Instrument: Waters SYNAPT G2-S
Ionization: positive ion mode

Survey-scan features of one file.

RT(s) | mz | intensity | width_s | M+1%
16 | 159.957 | 5.1e2 | 23 | -
26 | 112.113 | 9.2e2 | 3 | -
27 | 189.047 | 6.6e3 | 4 | -
27 | 143.042 | 5.5e3 | 3 | -
27 | 103.018 | 1.7e3 | 6 | -
27 | 100.036 | 1.3e3 | 6 | -
27 | 191.045 | 1.2e3 | 4 | -
28 | 126.973 | 3.8e3 | 3 | -
28 | 155.969 | 2.7e3 | 3 | -
28 | 102.021 | 1.6e3 | 6 | -
29 | 273.144 | 3.3e3 | 3 | -
29 | 291.155 | 2.7e3 | 4 | -
29 | 310.169 | 1.9e3 | 3 | -
30 | 347.121 | 4.8e3 | 3 | -
30 | 189.160 | 3.7e3 | 3 | -
31 | 369.102 | 1.1e3 | 3 | -
33 | 225.123 | 8.3e3 | 5 | 10
33 | 141.066 | 6.5e3 | 6 | -
33 | 705.183 | 5.9e3 | 5 | 31
33 | 160.097 | 3.9e3 | 4 | -
33 | 689.211 | 2.0e3 | 4 | -
34 | 189.123 | 8.9e3 | 4 | -
34 | 171.076 | 6.3e3 | 4 | 9
34 | 110.071 | 5.8e3 | 5 | -
34 | 527.158 | 5.2e3 | 6 | 19
34 | 132.066 | 4.2e3 | 4 | -
34 | 152.082 | 4.0e3 | 4 | -
34 | 129.103 | 3.5e3 | 5 | -
34 | 102.055 | 3.3e3 | 4 | -
34 | 125.071 | 3.1e3 | 4 | -
34 | 248.113 | 2.8e3 | 4 | -
34 | 277.090 | 1.9e3 | 6 | -
34 | 293.063 | 1.8e3 | 5 | -
34 | 453.125 | 1.4e3 | 5 | -
34 | 147.112 | 1.3e3 | 5 | -
34 | 289.150 | 7.8e2 | 5 | -
34 | 244.079 | 7.6e2 | 7 | -
35 | 170.093 | 7.0e3 | 7 | -
35 | 187.108 | 4.9e3 | 5 | -
35 | 245.114 | 3.5e3 | 3 | -
